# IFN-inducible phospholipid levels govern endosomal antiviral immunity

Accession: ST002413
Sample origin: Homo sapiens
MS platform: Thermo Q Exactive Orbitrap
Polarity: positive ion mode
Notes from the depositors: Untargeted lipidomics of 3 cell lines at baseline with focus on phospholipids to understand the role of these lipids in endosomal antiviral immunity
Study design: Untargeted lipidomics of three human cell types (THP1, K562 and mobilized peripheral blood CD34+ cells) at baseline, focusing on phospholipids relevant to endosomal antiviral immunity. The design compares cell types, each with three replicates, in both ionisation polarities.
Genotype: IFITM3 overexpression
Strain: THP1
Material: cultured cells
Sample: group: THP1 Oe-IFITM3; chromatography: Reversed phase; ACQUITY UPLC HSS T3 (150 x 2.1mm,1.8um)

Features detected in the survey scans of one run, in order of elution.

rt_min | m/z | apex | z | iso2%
5.32 | 524.2984 | 5.3e4 | 1 | -
5.32 | 511.3035 | 3.6e4 | - | -
5.32 | 522.4367 | 2.1e4 | - | -
5.34 | 494.3244 | 7.4e4 | 1 | -
5.34 | 417.3364 | 2.2e4 | - | -
5.34 | 542.4264 | 1.9e4 | - | -
5.35 | 386.3265 | 3.3e4 | - | -
5.35 | 303.2896 | 3.2e4 | - | -
5.37 | 170.1540 | 4.1e5 | - | -
5.37 | 383.2462 | 2.6e4 | - | -
5.37 | 776.5729 | 2.3e4 | - | -
5.37 | 320.3161 | 2.3e4 | - | -
5.37 | 247.2271 | 2.0e4 | - | -
5.37 | 400.2730 | 1.9e4 | - | -
5.40 | 385.1784 | 4.8e4 | - | -
5.40 | 442.3524 | 2.2e4 | - | -
5.40 | 318.3004 | 1.9e4 | - | -
5.40 | 584.4733 | 1.8e4 | - | -
5.41 | 540.4472 | 3.1e4 | - | -
5.41 | 664.4300 | 1.6e4 | - | -
5.43 | 444.2991 | 5.1e4 | - | -
5.43 | 364.3423 | 4.7e4 | - | -
5.43 | 347.3158 | 4.3e4 | - | -
5.43 | 496.4210 | 3.3e4 | - | -
5.43 | 478.4106 | 2.4e4 | - | -
5.43 | 576.3777 | 2.2e4 | - | -
5.43 | 595.3819 | 2.0e4 | 1 | -
5.43 | 498.4004 | 1.9e4 | - | -
5.43 | 733.5504 | 1.8e4 | - | -
5.44 | 333.3477 | 7.6e4 | - | -
5.44 | 488.3256 | 7.1e4 | - | -
5.44 | 532.3518 | 5.9e4 | - | -
5.44 | 408.3686 | 4.1e4 | - | -
5.44 | 452.3946 | 4.1e4 | - | -
5.44 | 655.3163 | 3.5e4 | - | -
5.44 | 551.3557 | 3.2e4 | 1 | -
5.44 | 611.3559 | 2.7e4 | 1 | -
5.44 | 426.2616 | 2.3e4 | - | -
5.44 | 587.4269 | 2.2e4 | - | -
5.44 | 424.3421 | 2.0e4 | - | -
5.44 | 820.5992 | 1.8e4 | - | -
5.44 | 127.1269 | 1.6e4 | - | -
5.46 | 132.1430 | 2.6e4 | - | -
5.47 | 298.3470 | 1.1e5 | 1 | -
5.47 | 520.3402 | 5.2e4 | - | -
5.49 | 493.2929 | 7.4e4 | 1 | -
5.49 | 339.2896 | 4.7e4 | - | -
5.49 | 297.0825 | 2.3e4 | - | -
5.49 | 452.2774 | 2.2e4 | - | -
5.49 | 411.0938 | 2.2e4 | - | -
5.49 | 223.0638 | 2.0e4 | - | -
5.49 | 475.2826 | 1.9e4 | - | -
5.49 | 389.1121 | 1.7e4 | - | -
5.50 | 511.3035 | 1.1e5 | 1 | -
5.50 | 567.3296 | 2.3e4 | - | -
5.50 | 533.2856 | 2.3e4 | - | -
5.50 | 454.3741 | 1.7e4 | - | -
5.53 | 568.3381 | 2.0e4 | - | -
5.55 | 434.3844 | 2.7e4 | - | -
5.56 | 732.5468 | 4.2e4 | - | -
5.59 | 502.3740 | 4.2e5 | 1 | 5
5.61 | 482.3244 | 2.9e4 | - | -
5.61 | 403.2327 | 1.9e4 | - | -
5.61 | 604.4059 | 1.9e4 | - | -
5.61 | 410.3479 | 1.7e4 | - | -
5.62 | 666.4341 | 1.1e5 | 1 | -
5.62 | 507.3297 | 7.6e4 | 1 | -
5.62 | 688.5206 | 6.3e4 | 1 | -
5.62 | 543.4007 | 5.6e4 | 1 | -
5.62 | 502.2931 | 4.1e4 | - | -
5.62 | 523.3037 | 2.1e4 | 1 | -
5.64 | 452.2773 | 3.6e4 | 1 | -
5.64 | 544.3400 | 3.1e4 | - | -
5.64 | 478.2930 | 2.8e4 | - | -
5.65 | 499.3744 | 1.1e5 | - | -
5.65 | 463.3031 | 6.5e4 | - | -
5.65 | 462.3418 | 2.3e4 | - | -
5.65 | 435.2509 | 2.2e4 | - | -
5.65 | 162.1279 | 1.9e4 | - | -
5.65 | 479.2773 | 1.6e4 | - | -
5.67 | 520.3402 | 2.1e5 | 1 | -
5.67 | 528.4265 | 1.9e4 | - | -
5.68 | 526.2932 | 4.2e4 | - | -
5.68 | 390.3578 | 3.5e4 | - | -
5.70 | 458.3477 | 2.6e5 | 1 | -
5.70 | 644.4945 | 8.7e4 | 1 | -
5.70 | 500.3780 | 3.5e4 | - | -
5.70 | 464.3067 | 2.0e4 | - | -
5.74 | 288.2898 | 3.6e4 | - | -
5.74 | 466.3296 | 5.5e4 | 1 | -
5.74 | 441.3205 | 2.1e4 | - | -
5.77 | 724.4397 | 1.6e4 | - | -
5.77 | 600.4683 | 1.5e5 | 1 | 6
5.77 | 502.2931 | 1.3e5 | 1 | -
5.80 | 455.3481 | 1.4e5 | 1 | 6
5.80 | 414.3215 | 1.1e5 | 1 | -
5.80 | 346.3318 | 3.6e4 | - | -
5.80 | 834.6149 | 2.6e4 | 1 | -
5.80 | 790.5888 | 4.0e4 | 1 | -
5.80 | 419.2768 | 3.8e4 | 1 | -
5.80 | 484.3996 | 2.0e4 | - | -
5.83 | 478.2932 | 8.6e4 | 1 | -
5.83 | 528.3086 | 2.4e4 | - | -
5.83 | 397.2951 | 3.1e4 | - | -
5.83 | 132.1343 | 2.2e4 | - | -
5.86 | 556.4423 | 1.9e5 | 1 | 6
5.86 | 508.3407 | 2.4e4 | - | -
5.89 | 197.1922 | 1.9e4 | - | -
5.89 | 813.5362 | 1.7e4 | 2 | -
5.92 | 746.5624 | 7.1e4 | 1 | -
5.92 | 791.5236 | 1.7e4 | 2 | -
5.92 | 198.1986 | 1.6e4 | - | -
5.92 | 496.3401 | 2.0e5 | 1 | -
5.92 | 302.3055 | 5.8e4 | 1 | -
5.92 | 370.2953 | 5.6e4 | 1 | -
5.92 | 411.3218 | 4.6e4 | 1 | -
5.92 | 769.5103 | 2.6e4 | 2 | -
5.92 | 301.2165 | 2.5e4 | - | -
5.92 | 179.0354 | 2.1e4 | - | -
5.95 | 512.4161 | 2.4e5 | 1 | 6
5.95 | 141.5274 | 3.5e4 | - | -
5.95 | 747.4974 | 1.8e4 | 2 | -
5.95 | 315.1743 | 3.1e4 | - | -
5.95 | 199.2080 | 2.0e4 | - | -
5.98 | 702.5363 | 9.3e4 | 1 | 11
5.98 | 528.3085 | 7.2e4 | 1 | -
5.98 | 475.2975 | 5.9e4 | 1 | -
5.98 | 492.3238 | 3.5e4 | - | -
5.98 | 332.3478 | 1.9e4 | - | -
5.98 | 491.2923 | 3.7e4 | - | -
5.98 | 426.3691 | 1.8e4 | - | -
6.01 | 209.2014 | 2.9e5 | - | -
6.01 | 132.1332 | 2.8e4 | - | -
6.01 | 155.1477 | 2.6e4 | - | -
6.01 | 197.1923 | 2.3e4 | - | -
6.01 | 141.1329 | 1.8e4 | - | -
6.04 | 468.3897 | 2.4e5 | 1 | 4
6.04 | 583.3243 | 1.9e5 | 1 | -
6.04 | 601.3348 | 1.0e5 | 1 | -
6.04 | 341.3050 | 5.9e4 | 1 | -
6.04 | 623.3171 | 3.5e4 | - | -
6.04 | 473.3451 | 2.4e4 | - | -
6.04 | 546.3558 | 2.4e4 | - | -
6.04 | 725.4840 | 1.8e4 | 2 | -
6.04 | 526.3143 | 4.2e5 | 1 | -
6.04 | 658.5100 | 1.4e5 | 1 | 10
6.04 | 548.2961 | 4.4e4 | - | -
6.04 | 210.2046 | 4.0e4 | - | -
6.04 | 328.3212 | 3.4e4 | - | -
6.07 | 399.3583 | 1.4e5 | 1 | -
6.07 | 457.4116 | 3.0e4 | - | -
6.07 | 296.2948 | 1.9e4 | - | -
6.07 | 468.3457 | 1.8e4 | - | -
6.10 | 614.4839 | 2.5e5 | 1 | 7
6.10 | 524.3351 | 3.2e4 | - | -
6.10 | 594.3767 | 3.1e4 | 1 | -
6.13 | 424.3633 | 1.7e5 | 1 | -
6.13 | 369.3364 | 1.4e5 | 1 | -
6.13 | 518.3221 | 1.1e5 | 1 | -
6.13 | 541.3504 | 6.9e4 | - | -
6.13 | 429.3190 | 4.2e4 | - | -
6.13 | 465.3901 | 4.1e4 | - | -
6.13 | 407.3369 | 2.1e4 | - | -
6.13 | 534.2963 | 2.1e4 | - | -
6.16 | 522.3557 | 1.9e5 | 1 | -
6.16 | 504.3087 | 2.4e4 | - | -
6.16 | 141.1333 | 1.6e4 | - | -
6.19 | 197.1924 | 1.9e4 | - | -
6.22 | 414.3579 | 4.4e4 | 1 | -
6.22 | 211.2170 | 2.0e4 | - | -
6.22 | 570.4578 | 2.9e5 | 1 | 9
6.22 | 303.2319 | 3.7e4 | - | -
6.25 | 421.3637 | 5.4e4 | 1 | -
6.25 | 380.3371 | 6.8e4 | 1 | -
6.25 | 363.3106 | 5.7e4 | 1 | -
6.25 | 476.3584 | 3.2e4 | 1 | -
6.25 | 385.2924 | 2.6e4 | - | -
6.25 | 528.4394 | 2.0e4 | - | -
6.25 | 424.2821 | 1.8e4 | - | -
6.28 | 128.9537 | 3.9e4 | - | -
6.28 | 804.6039 | 2.6e4 | 1 | -
6.28 | 441.3208 | 2.4e4 | - | -
6.28 | 476.2752 | 2.0e4 | - | -
6.28 | 454.2930 | 2.2e5 | 1 | -
6.28 | 132.1418 | 5.6e4 | - | -
6.28 | 132.1448 | 2.7e4 | - | -
6.31 | 526.4317 | 3.4e5 | 1 | -
6.32 | 480.3088 | 9.8e4 | 1 | -
6.32 | 425.3745 | 7.0e4 | - | -
6.32 | 541.3503 | 4.7e4 | - | -
6.32 | 272.2584 | 3.0e4 | - | -
6.32 | 369.3364 | 1.9e4 | - | -
6.34 | 760.5782 | 3.6e4 | 1 | -
6.35 | 544.3377 | 6.0e4 | 1 | -
6.35 | 176.1395 | 3.4e4 | - | -
6.37 | 538.3506 | 2.4e4 | - | -
6.38 | 170.1540 | 4.6e5 | - | -
6.38 | 482.4054 | 4.0e5 | 1 | 5
6.38 | 282.2793 | 2.3e5 | 1 | -
6.38 | 300.2899 | 2.2e5 | 1 | -
6.38 | 319.2845 | 4.7e4 | - | -
6.38 | 587.3558 | 4.5e4 | - | -
6.38 | 251.0468 | 4.0e4 | - | -
6.38 | 377.3375 | 3.9e4 | - | -
6.38 | 322.2719 | 3.5e4 | - | -
6.38 | 487.3608 | 2.8e4 | - | -
6.38 | 336.3110 | 2.7e4 | - | -
6.40 | 155.1490 | 1.9e4 | - | -
6.41 | 512.3353 | 4.2e4 | - | -
6.41 | 485.1129 | 2.6e4 | - | -
6.41 | 564.3656 | 1.6e4 | - | -
6.43 | 428.3849 | 9.4e4 | 1 | -
6.43 | 336.3261 | 6.7e4 | 1 | -
6.43 | 716.5519 | 6.3e4 | 1 | -
6.43 | 412.3901 | 4.8e4 | 1 | -
6.43 | 376.3187 | 1.9e4 | - | -
6.44 | 480.3453 | 1.4e5 | 1 | -
6.44 | 392.3135 | 2.4e4 | - | -
6.47 | 505.3845 | 2.3e4 | - | -
6.47 | 357.3476 | 2.2e4 | - | -
6.49 | 480.3088 | 2.9e5 | 1 | -
6.49 | 672.5257 | 9.6e4 | 1 | 10
6.49 | 510.3559 | 2.9e4 | - | -
6.49 | 464.3586 | 2.9e4 | - | -
6.49 | 502.2906 | 2.4e4 | - | -
6.50 | 438.3791 | 2.4e5 | 1 | 4
6.50 | 402.3578 | 1.0e5 | 1 | -
6.52 | 694.4653 | 2.4e4 | - | -
6.52 | 275.2583 | 2.1e4 | - | -
6.52 | 346.3317 | 1.6e4 | - | -
6.52 | 756.0326 | 1.6e4 | - | -
6.53 | 443.3345 | 7.8e4 | 1 | -
6.53 | 479.4058 | 5.4e4 | 1 | -
6.53 | 303.2319 | 3.9e4 | - | -
6.53 | 316.3212 | 1.6e4 | - | -
6.56 | 410.3742 | 1.5e5 | 1 | -
6.56 | 480.3455 | 1.4e5 | 1 | -
6.56 | 352.3211 | 7.9e4 | 1 | -
6.56 | 374.3031 | 2.0e4 | - | -
6.56 | 733.5188 | 1.9e4 | 2 | -
6.58 | 628.4996 | 1.4e5 | 1 | 9
6.58 | 504.3425 | 6.2e4 | - | -
6.59 | 360.3625 | 6.1e4 | - | -
6.59 | 302.3055 | 4.6e4 | 1 | -
6.59 | 436.3831 | 1.8e4 | - | -
6.61 | 327.2320 | 3.1e4 | - | -
6.61 | 711.5053 | 2.3e4 | 2 | -
6.62 | 372.3474 | 1.7e5 | 1 | -
6.62 | 510.3560 | 4.5e4 | - | -
6.64 | 394.3530 | 9.2e4 | 1 | -
6.64 | 435.3795 | 7.5e4 | - | -
6.64 | 361.3787 | 3.7e4 | 1 | -
6.64 | 689.4924 | 3.1e4 | 2 | -
6.64 | 377.3264 | 2.8e4 | - | -
6.64 | 399.3084 | 2.8e4 | - | -
6.65 | 170.1540 | 4.3e5 | - | -
6.65 | 584.4735 | 2.0e5 | 1 | 8
6.65 | 556.3979 | 4.0e4 | - | -
6.65 | 281.9522 | 2.2e4 | - | -
6.68 | 375.3947 | 7.0e4 | 1 | -
6.68 | 667.4790 | 4.2e4 | 2 | -
6.68 | 806.0405 | 1.6e4 | - | -
6.70 | 258.2793 | 2.9e5 | - | -
6.70 | 846.6149 | 2.2e4 | - | -
6.70 | 389.4102 | 1.8e4 | - | -
6.70 | 724.5124 | 1.5e4 | - | -
6.71 | 650.4393 | 1.1e5 | 1 | -
6.71 | 461.3587 | 3.2e4 | 1 | -
6.73 | 645.4658 | 3.5e4 | 2 | -
6.74 | 508.3767 | 1.1e5 | 1 | -
6.74 | 460.2801 | 1.1e5 | 1 | -
6.74 | 440.3143 | 5.4e4 | 1 | -
6.74 | 482.2622 | 5.2e4 | - | -
6.74 | 350.3266 | 1.8e4 | - | -
6.74 | 494.3611 | 1.8e4 | - | -
6.76 | 540.4474 | 2.5e5 | 1 | 7
6.76 | 623.4529 | 3.9e4 | 2 | -
6.76 | 391.3530 | 3.4e4 | 1 | -
6.76 | 468.3089 | 3.2e4 | - | -
6.77 | 802.5886 | 3.4e4 | - | -
6.79 | 417.3365 | 3.4e4 | 1 | -
6.79 | 680.4863 | 2.6e4 | - | -
6.79 | 399.3261 | 1.6e4 | - | -
6.80 | 259.2827 | 5.4e4 | - | -
6.80 | 601.4398 | 4.5e4 | 2 | -
6.80 | 305.2476 | 3.0e4 | - | -
6.80 | 761.5131 | 2.0e4 | 2 | -
6.82 | 688.4988 | 3.9e4 | 1 | -
6.83 | 398.3631 | 1.0e5 | 1 | -
6.83 | 758.5625 | 3.2e4 | - | -
6.83 | 418.3894 | 1.9e4 | - | -
6.83 | 658.4737 | 1.9e4 | - | -
6.83 | 537.4477 | 1.7e4 | - | -
6.85 | 346.2742 | 3.0e4 | - | -
6.85 | 329.2477 | 1.8e4 | - | -
6.85 | 818.6200 | 1.7e4 | - | -
6.86 | 496.4210 | 3.1e5 | 1 | 5
6.86 | 579.4266 | 4.4e4 | 2 | -
6.86 | 636.4601 | 3.4e4 | 1 | -
6.86 | 501.3761 | 2.9e4 | - | -
6.86 | 395.3118 | 2.1e4 | - | -
6.88 | 428.3736 | 2.4e5 | 1 | -
6.88 | 524.3721 | 4.0e4 | 1 | -
6.88 | 342.3368 | 3.2e4 | - | -
6.89 | 464.3141 | 1.0e5 | - | -
6.89 | 508.3767 | 4.6e4 | 1 | -
6.91 | 557.4137 | 4.2e4 | 2 | -
6.91 | 774.5937 | 2.9e4 | - | -
6.91 | 714.5363 | 2.7e4 | - | -
6.91 | 235.2500 | 1.9e4 | - | -
6.92 | 228.2688 | 7.3e4 | 1 | -
6.92 | 614.4475 | 2.1e4 | 2 | -
6.95 | 377.2663 | 2.3e4 | - | -
6.95 | 374.3632 | 1.6e4 | - | -
6.95 | 654.3320 | 7.0e4 | - | -
6.95 | 535.4005 | 3.2e4 | 2 | -
6.95 | 695.3587 | 2.8e4 | - | -
6.95 | 592.4339 | 2.7e4 | - | -
6.98 | 452.3947 | 1.9e5 | 1 | -
6.98 | 457.3501 | 6.5e4 | - | -
6.98 | 493.4214 | 4.8e4 | 1 | -
6.98 | 284.3313 | 4.7e4 | - | -
6.98 | 637.3054 | 3.6e4 | - | -
6.98 | 518.4054 | 2.0e4 | - | -
6.98 | 730.5677 | 3.5e4 | 1 | -
6.98 | 670.5103 | 3.0e4 | 1 | -
6.98 | 132.1332 | 2.7e4 | - | -
6.98 | 155.1477 | 2.5e4 | - | -
6.98 | 316.3212 | 2.0e4 | - | -
6.98 | 141.1329 | 2.0e4 | - | -
7.01 | 300.2899 | 8.8e4 | 1 | -
7.01 | 513.3878 | 3.1e4 | 2 | -
7.01 | 1008.7407 | 1.9e4 | - | -
7.01 | 322.2721 | 1.7e4 | - | -
7.01 | 570.4218 | 2.5e4 | - | -
7.04 | 482.3245 | 3.0e4 | - | -
7.04 | 464.3141 | 1.3e5 | 1 | -
7.04 | 170.1289 | 8.7e4 | 1 | -
7.04 | 427.3896 | 4.9e4 | - | -
7.04 | 496.3765 | 3.7e4 | - | -
7.07 | 452.3131 | 5.8e4 | - | -
7.07 | 686.5416 | 4.7e4 | 1 | -
7.07 | 301.2115 | 2.6e4 | - | -
7.07 | 626.4838 | 2.3e4 | - | -
7.07 | 491.3741 | 2.3e4 | 2 | -
7.07 | 430.2714 | 2.3e4 | - | -
7.07 | 488.3250 | 2.1e4 | - | -
7.07 | 964.7137 | 1.8e4 | - | -
7.07 | 546.3536 | 7.7e4 | 1 | -
7.07 | 425.2874 | 4.6e4 | 1 | -
7.07 | 132.1436 | 3.9e4 | - | -
7.07 | 413.3239 | 3.8e4 | - | -
7.07 | 548.4084 | 2.7e4 | - | -
7.07 | 403.3056 | 2.4e4 | - | -
7.07 | 235.2489 | 1.8e4 | - | -
7.10 | 580.3612 | 2.0e4 | - | -
7.10 | 478.4470 | 1.8e4 | - | -
7.10 | 408.3685 | 9.4e4 | 1 | -
7.10 | 449.3951 | 6.6e4 | 1 | -
7.10 | 416.3483 | 4.7e4 | - | -
7.10 | 368.3524 | 4.1e4 | 1 | -
7.10 | 330.3367 | 3.1e4 | - | -
7.13 | 920.6877 | 2.2e4 | - | -
7.13 | 200.1646 | 2.2e4 | - | -
7.13 | 642.5151 | 6.7e4 | 1 | -
7.16 | 582.4575 | 1.6e4 | - | -
7.16 | 214.2530 | 3.0e4 | - | -
7.16 | 436.3550 | 1.6e4 | - | -
7.19 | 326.3054 | 4.0e4 | - | -
7.19 | 550.3872 | 2.4e4 | - | -
7.19 | 876.6616 | 2.2e4 | - | -
7.19 | 452.3132 | 9.3e4 | 1 | -
7.19 | 554.1763 | 4.1e4 | - | -
7.22 | 552.4028 | 1.2e5 | 1 | -
7.22 | 504.3063 | 1.1e5 | 1 | -
7.22 | 526.2883 | 5.3e4 | 1 | -
7.22 | 270.2792 | 3.5e4 | - | -
7.22 | 341.3051 | 2.2e4 | - | -
7.22 | 493.4000 | 2.1e4 | - | -
7.22 | 457.3289 | 1.8e4 | - | -
7.22 | 417.3364 | 1.7e4 | - | -
7.22 | 412.3899 | 1.5e5 | 1 | -
7.22 | 598.4890 | 1.0e5 | 1 | -
7.22 | 354.3367 | 7.2e4 | 1 | -
7.22 | 336.3261 | 5.3e4 | 1 | -
7.22 | 376.3187 | 3.6e4 | 1 | -
7.22 | 132.1331 | 3.1e4 | - | -
7.22 | 391.3418 | 2.9e4 | - | -
7.22 | 190.1592 | 2.4e4 | - | -
7.25 | 405.3687 | 4.0e4 | 1 | -
7.25 | 832.6357 | 2.0e4 | - | -
7.25 | 364.3421 | 1.8e4 | - | -
7.25 | 769.5467 | 1.7e4 | 2 | -
7.28 | 327.2271 | 3.4e4 | - | -
7.28 | 747.5337 | 3.3e4 | 2 | -
7.28 | 422.1836 | 1.7e4 | - | -
7.31 | 554.4629 | 9.3e4 | 1 | -
7.31 | 725.5206 | 3.9e4 | 2 | -
7.31 | 788.6097 | 2.4e4 | 1 | -
7.37 | 508.3765 | 6.4e4 | 1 | -
